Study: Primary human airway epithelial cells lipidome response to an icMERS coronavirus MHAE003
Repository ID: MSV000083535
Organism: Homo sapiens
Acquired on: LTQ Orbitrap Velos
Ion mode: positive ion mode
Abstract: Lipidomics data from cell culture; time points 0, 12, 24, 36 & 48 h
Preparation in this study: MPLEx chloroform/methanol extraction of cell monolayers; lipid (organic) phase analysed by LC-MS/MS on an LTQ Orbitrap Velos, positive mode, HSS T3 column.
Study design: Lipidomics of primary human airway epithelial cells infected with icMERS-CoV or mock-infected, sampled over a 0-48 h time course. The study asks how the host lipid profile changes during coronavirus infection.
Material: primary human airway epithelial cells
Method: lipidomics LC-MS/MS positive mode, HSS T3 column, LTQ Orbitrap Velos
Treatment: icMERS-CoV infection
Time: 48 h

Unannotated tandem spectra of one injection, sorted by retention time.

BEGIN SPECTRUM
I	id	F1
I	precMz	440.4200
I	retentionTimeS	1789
m/e, Abund
124.1356, 2
165.2113, 2
170.2007, 2
233.2924, 1
296.2900, 3
299.2916, 2
300.3114, 4
314.3126, 4
327.7834, 2
355.4232, 2
356.4087, 2
379.7022, 2
381.4025, 2
383.4488, 4
384.3834, 11
385.2498, 1
393.4721, 2
396.7368, 3
398.4369, 5
404.3333, 5
422.5177, 100
423.4713, 45
424.3550, 2
425.5004, 5
END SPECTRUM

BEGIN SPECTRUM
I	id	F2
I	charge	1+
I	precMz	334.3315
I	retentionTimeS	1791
m/e, Abund
95.1211, 3
109.1488, 4
124.1183, 3
141.1685, 8
151.1978, 7
152.0381, 5
163.1459, 4
165.1689, 7
166.2174, 7
184.2211, 6
206.1546, 3
208.1993, 12
212.2376, 5
218.1269, 4
222.1722, 4
226.2580, 5
231.1544, 4
232.2690, 3
236.2982, 3
252.2846, 14
254.2563, 5
271.1269, 3
274.2419, 7
276.7112, 3
278.3371, 16
289.3320, 4
292.2854, 4
300.2158, 3
316.3810, 100
317.3686, 98
END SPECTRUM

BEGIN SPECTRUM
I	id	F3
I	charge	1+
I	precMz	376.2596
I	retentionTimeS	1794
m/e, Abund
117.1551, 85
207.1815, 100
208.1932, 68
299.3603, 70
302.3661, 98
313.3344, 77
340.2633, 98
END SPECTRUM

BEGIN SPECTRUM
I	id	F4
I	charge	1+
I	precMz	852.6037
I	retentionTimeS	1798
m/e, Abund
199.2126, 56
199.9560, 3
227.2721, 100
243.2017, 1
331.3613, 3
359.4135, 2
459.4131, 4
461.6891, 2
486.5012, 1
487.5595, 5
531.6202, 3
609.5979, 1
653.5875, 1
667.8042, 3
681.7051, 2
739.8485, 1
740.7697, 2
765.8306, 2
767.5828, 1
793.7318, 7
794.7668, 2
809.8408, 1
818.7700, 2
833.6851, 1
834.8822, 11
835.8204, 41
END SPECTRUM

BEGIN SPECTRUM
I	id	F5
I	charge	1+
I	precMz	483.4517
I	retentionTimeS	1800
m/e, Abund
181.2049, 4
184.2349, 7
227.2256, 4
231.2356, 3
239.2516, 4
241.2369, 4
255.2343, 16
283.3271, 4
298.3135, 4
315.3921, 3
325.3617, 5
381.3772, 6
383.4270, 5
391.8485, 3
409.2725, 10
410.4159, 4
419.6947, 6
423.4990, 10
424.3994, 3
426.7370, 11
427.4350, 79
428.4364, 12
436.7137, 6
437.4999, 10
438.5018, 17
439.4914, 5
447.5239, 6
448.4252, 5
451.5468, 8
455.6759, 4
465.4968, 100
466.5266, 33
475.1252, 7
END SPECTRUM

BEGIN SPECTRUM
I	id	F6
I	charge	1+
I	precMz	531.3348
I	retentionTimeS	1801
m/e, Abund
109.1008, 1
149.0961, 1
191.1432, 2
206.1655, 1
293.1314, 1
300.9107, 1
305.0933, 1
308.1529, 1
309.1612, 17
345.1248, 3
363.1385, 1
377.3019, 5
385.1910, 1
401.1885, 4
418.2919, 13
419.1983, 7
419.2971, 3
441.2552, 10
443.2344, 6
446.3600, 10
457.2491, 2
475.2604, 100
499.2969, 2
END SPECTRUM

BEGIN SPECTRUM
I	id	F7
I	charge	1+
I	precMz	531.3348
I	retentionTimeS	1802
m/e, Abund
401.4168, 2
418.4972, 6
419.4372, 4
446.5221, 11
457.4446, 3
475.4221, 100
476.0299, 7
477.0842, 1
496.5878, 1
512.6165, 3
513.6072, 7
514.5927, 2
END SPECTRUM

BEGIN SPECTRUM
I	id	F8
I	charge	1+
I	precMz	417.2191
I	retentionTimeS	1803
m/e, Abund
305.1848, 5
319.2137, 7
353.3239, 1
356.3875, 1
361.2655, 100
362.1911, 3
363.2975, 14
375.2996, 8
398.4669, 4
399.4583, 9
END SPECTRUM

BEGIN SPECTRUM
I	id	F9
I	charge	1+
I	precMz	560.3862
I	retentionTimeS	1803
m/e, Abund
293.2831, 5
328.2655, 5
377.0133, 3
415.9923, 3
419.5146, 8
421.6727, 4
428.7068, 5
455.5013, 6
457.7016, 8
472.7981, 6
473.4312, 88
474.8922, 4
479.5050, 5
483.5353, 5
486.4937, 3
497.3544, 25
498.4521, 4
499.3984, 4
500.6076, 12
502.6779, 13
503.7222, 23
504.5219, 17
513.5765, 6
514.4604, 12
515.5745, 22
516.5979, 12
517.5876, 4
518.7666, 3
524.6362, 14
525.5939, 18
528.6959, 6
530.7984, 7
535.7439, 7
541.6198, 37
542.6024, 100
543.5446, 51
END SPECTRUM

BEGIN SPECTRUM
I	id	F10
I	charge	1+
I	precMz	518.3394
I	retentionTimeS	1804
m/e, Abund
361.1566, 15
417.2188, 100
473.2817, 60
END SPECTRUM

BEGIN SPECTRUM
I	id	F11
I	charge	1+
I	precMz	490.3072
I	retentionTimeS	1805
m/e, Abund
109.0816, 1
111.1270, 2
153.1455, 2
155.1756, 1
171.1480, 2
233.2838, 1
239.2839, 1
277.3132, 1
351.4341, 1
360.4394, 1
371.3933, 3
377.3832, 8
378.4518, 7
388.4217, 1
389.4602, 2
393.4346, 14
399.2888, 2
405.4524, 2
409.4494, 2
416.3476, 7
417.4930, 2
425.6988, 1
426.8299, 2
427.4481, 27
429.7756, 1
430.4774, 3
434.4876, 15
444.4588, 2
445.5305, 5
446.5017, 1
453.5052, 1
455.4919, 4
458.5302, 1
472.4664, 100
473.4294, 16
END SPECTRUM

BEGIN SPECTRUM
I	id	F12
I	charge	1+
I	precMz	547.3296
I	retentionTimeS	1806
m/e, Abund
292.3423, 12
362.4446, 2
392.7353, 4
441.6822, 2
449.5523, 4
459.0204, 3
459.7224, 5
460.4701, 4
461.8050, 3
462.6523, 4
465.4663, 4
473.4663, 17
474.5391, 10
475.5340, 4
483.6984, 3
484.5677, 8
486.7393, 4
487.6558, 26
488.7193, 8
489.6776, 20
490.4939, 15
491.5152, 26
503.5701, 8
504.4757, 3
509.5922, 6
511.5888, 8
512.4841, 2
514.6614, 3
515.6622, 6
516.9827, 3
519.6508, 2
528.6710, 23
529.6263, 100
530.6252, 32
538.2474, 3
538.8866, 3
END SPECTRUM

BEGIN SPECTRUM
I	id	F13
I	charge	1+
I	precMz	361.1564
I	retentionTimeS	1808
m/e, Abund
89.1177, 3
101.0888, 7
115.1281, 4
119.0900, 12
137.1045, 28
155.2016, 1
251.2441, 1
263.1484, 11
305.2026, 100
305.8192, 10
307.2332, 11
313.3876, 20
319.2715, 11
320.0062, 1
325.3858, 5
333.3065, 1
343.4225, 17
344.2962, 1
END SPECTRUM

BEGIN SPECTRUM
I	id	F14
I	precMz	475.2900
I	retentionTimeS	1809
m/e, Abund
136.8800, 2
309.1597, 3
324.3349, 2
361.1522, 4
362.1600, 15
363.1614, 22
363.2531, 3
365.3651, 2
379.3150, 2
381.7345, 2
417.3697, 6
418.2224, 29
419.2252, 100
431.7769, 2
END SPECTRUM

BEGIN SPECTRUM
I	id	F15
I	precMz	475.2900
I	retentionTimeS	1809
m/e, Abund
417.4293, 17
418.4346, 100
419.3897, 92
420.0781, 7
END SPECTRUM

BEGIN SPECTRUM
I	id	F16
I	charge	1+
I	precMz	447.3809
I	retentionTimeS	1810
m/e, Abund
149.1603, 4
205.1720, 3
283.1783, 2
303.3795, 2
335.3060, 5
345.3517, 2
359.4311, 3
389.4709, 10
390.1988, 3
391.3671, 15
402.4672, 23
405.4082, 4
411.4195, 11
419.5131, 3
428.5114, 10
429.5273, 100
431.2964, 22
END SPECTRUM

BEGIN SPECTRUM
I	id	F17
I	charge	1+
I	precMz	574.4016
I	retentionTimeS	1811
m/e, Abund
241.2566, 5
317.2964, 39
318.3501, 10
418.2923, 6
419.4850, 11
442.6842, 6
453.3537, 11
461.5108, 50
462.5619, 37
473.4138, 47
474.4736, 76
475.4000, 44
485.6550, 6
489.5770, 12
493.5651, 12
499.6941, 6
511.5863, 17
513.4032, 9
514.5765, 18
515.5322, 41
516.5523, 29
517.5236, 21
518.7650, 52
527.4554, 8
528.6456, 19
529.5352, 19
530.7690, 7
531.5784, 6
538.6535, 14
539.6125, 6
545.5416, 6
546.7671, 6
555.6097, 66
556.6117, 100
557.6278, 30
558.7636, 8
END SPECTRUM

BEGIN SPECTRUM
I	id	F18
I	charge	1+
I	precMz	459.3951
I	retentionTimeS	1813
m/e, Abund
132.1539, 5
149.1797, 6
171.2084, 3
273.2454, 9
291.2523, 35
319.3739, 4
327.7649, 5
329.3601, 4
332.3387, 9
333.3789, 15
341.4175, 7
357.4325, 4
373.3883, 4
375.3924, 8
386.4689, 10
387.4575, 5
396.7865, 4
400.6880, 3
403.3846, 100
404.4030, 6
442.5185, 43
443.4981, 3
END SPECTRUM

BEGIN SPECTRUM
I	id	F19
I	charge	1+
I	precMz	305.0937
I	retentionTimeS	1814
m/e, Abund
135.1175, 3
151.1617, 4
153.1820, 2
161.1752, 2
175.1973, 6
193.2315, 4
216.2117, 1
222.2024, 1
235.2939, 4
245.0327, 2
249.2707, 1
251.1416, 52
251.9000, 1
263.1832, 100
264.2050, 2
288.3169, 1
END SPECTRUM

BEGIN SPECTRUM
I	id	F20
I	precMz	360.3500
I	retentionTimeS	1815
m/e, Abund
97.0646, 4
97.1016, 4
109.0614, 2
115.0755, 15
122.0594, 3
123.8438, 3
136.1633, 3
152.1560, 3
158.1308, 2
191.1064, 21
192.1100, 13
204.1365, 4
251.0457, 8
263.0470, 39
304.0815, 6
305.0935, 100
307.1076, 8
316.2628, 7
319.1088, 13
342.2795, 16
355.9955, 3
END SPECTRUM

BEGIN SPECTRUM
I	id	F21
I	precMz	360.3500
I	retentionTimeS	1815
m/e, Abund
85.1070, 3
115.0586, 13
191.1340, 4
192.1569, 2
263.1340, 7
304.3065, 1
305.2058, 100
307.1367, 10
315.2643, 2
319.2439, 11
END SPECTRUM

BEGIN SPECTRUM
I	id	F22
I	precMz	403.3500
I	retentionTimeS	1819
m/e, Abund
132.1005, 3
134.8604, 4
148.1417, 3
149.0598, 12
162.9408, 4
165.0913, 6
198.0775, 3
273.2539, 4
347.1402, 4
354.2794, 4
385.3380, 100
403.3497, 99
END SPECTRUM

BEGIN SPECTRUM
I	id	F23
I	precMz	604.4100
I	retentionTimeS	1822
m/e, Abund
132.0968, 14
227.2523, 100
228.2531, 35
265.3231, 4
341.2851, 3
362.9395, 3
379.3576, 3
380.4032, 2
384.8540, 2
407.0676, 3
449.5369, 4
466.5267, 2
474.5257, 2
475.5799, 2
482.8232, 2
484.3935, 2
491.5417, 27
492.5417, 20
499.5058, 11
503.6614, 2
505.5566, 2
517.5002, 10
518.9200, 2
529.8024, 2
541.7638, 3
544.6553, 3
546.6371, 4
547.8542, 3
559.5750, 5
568.7338, 4
574.5812, 2
585.9321, 5
586.6372, 19
587.6194, 12
588.7511, 2
589.6473, 2
END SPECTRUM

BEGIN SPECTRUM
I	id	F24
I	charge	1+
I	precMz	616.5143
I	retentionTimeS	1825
m/e, Abund
293.3358, 5
320.3665, 2
350.3816, 3
365.3221, 3
418.3871, 2
422.4616, 3
445.4890, 4
448.5487, 2
461.7128, 3
462.5353, 46
463.1624, 2
472.7350, 2
474.5593, 3
475.5351, 3
477.5436, 4
478.5835, 8
479.5333, 2
488.5455, 2
500.4786, 3
504.5700, 100
505.5353, 5
514.6652, 2
515.6584, 2
529.6946, 2
530.6351, 7
532.6890, 2
540.6993, 2
544.6659, 16
557.6873, 7
558.6100, 2
559.7351, 3
571.6492, 8
586.6896, 44
598.6562, 8
599.6261, 5
601.6920, 41
END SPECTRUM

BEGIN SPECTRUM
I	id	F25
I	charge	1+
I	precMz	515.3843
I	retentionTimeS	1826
m/e, Abund
151.0944, 3
260.2755, 2
276.2765, 3
305.3558, 3
357.3281, 3
371.4461, 2
385.4623, 3
389.3748, 6
398.7286, 7
403.4740, 6
415.5091, 3
425.6594, 2
428.5164, 3
434.8397, 3
439.6905, 3
441.6772, 8
445.4336, 2
451.5395, 2
452.7302, 7
453.7662, 4
455.4663, 12
456.8923, 8
457.6792, 9
458.9380, 11
459.5575, 40
468.6510, 3
469.6736, 8
470.6694, 4
473.5539, 8
478.5206, 3
480.5703, 3
485.7832, 5
496.5911, 17
497.5975, 100
498.5229, 26
499.9286, 3
END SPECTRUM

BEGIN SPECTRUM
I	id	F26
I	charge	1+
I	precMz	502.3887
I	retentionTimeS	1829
m/e, Abund
295.3208, 8
331.3716, 19
333.3882, 3
336.6779, 2
370.6597, 5
384.4617, 3
399.3660, 2
403.4630, 3
417.2945, 10
420.4156, 3
421.6915, 4
427.4885, 2
429.5233, 2
432.4394, 3
438.7091, 3
442.5399, 10
444.4654, 8
445.4240, 27
446.4535, 28
455.9759, 5
457.4856, 100
459.4938, 6
460.4861, 2
466.6657, 5
472.4525, 2
483.5917, 28
END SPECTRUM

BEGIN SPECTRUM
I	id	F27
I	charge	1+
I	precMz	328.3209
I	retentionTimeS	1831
m/e, Abund
97.1013, 11
111.1170, 6
125.1324, 2
142.1224, 1
156.1747, 7
212.2370, 8
215.0702, 2
216.0738, 1
267.2683, 3
280.2996, 3
282.3156, 10
298.3108, 23
300.3261, 100
310.3107, 48
328.3246, 71
END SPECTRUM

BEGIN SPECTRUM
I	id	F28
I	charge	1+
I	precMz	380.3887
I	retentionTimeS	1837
m/e, Abund
86.1161, 8
138.1209, 3
142.1736, 2
166.2024, 2
170.2118, 4
198.2047, 5
212.2041, 17
226.2539, 22
268.3337, 53
282.3499, 37
297.8155, 2
320.3496, 11
323.3956, 4
339.2644, 4
362.3835, 100
363.3693, 16
END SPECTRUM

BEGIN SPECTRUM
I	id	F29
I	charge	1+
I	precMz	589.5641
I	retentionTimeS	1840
m/e, Abund
102.1279, 32
106.8780, 27
107.0688, 29
107.0852, 28
109.1006, 51
113.0968, 42
116.1070, 92
123.1163, 36
140.1429, 81
163.1140, 36
165.1301, 36
187.7977, 37
311.2951, 100
379.8182, 29
391.2919, 42
460.3362, 50
477.3826, 67
483.4573, 31
502.4399, 72
552.3531, 35
END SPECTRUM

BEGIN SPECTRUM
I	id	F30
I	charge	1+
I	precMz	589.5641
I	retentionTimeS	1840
m/e, Abund
295.2091, 4
306.3606, 100
307.2620, 4
319.2664, 4
347.4223, 4
363.3082, 5
365.3762, 11
391.4740, 19
472.5635, 5
475.5435, 5
476.6943, 9
477.4723, 40
478.3499, 5
489.6692, 4
501.7087, 6
502.5961, 60
503.7577, 7
504.6686, 4
515.7468, 7
516.5542, 4
529.4423, 31
530.3589, 12
531.6165, 19
532.9532, 12
533.6232, 28
534.3452, 11
543.7230, 6
544.7158, 17
545.6123, 9
546.5044, 6
547.8718, 4
553.5078, 15
554.4619, 5
571.5657, 96
572.5204, 27
580.9315, 4
END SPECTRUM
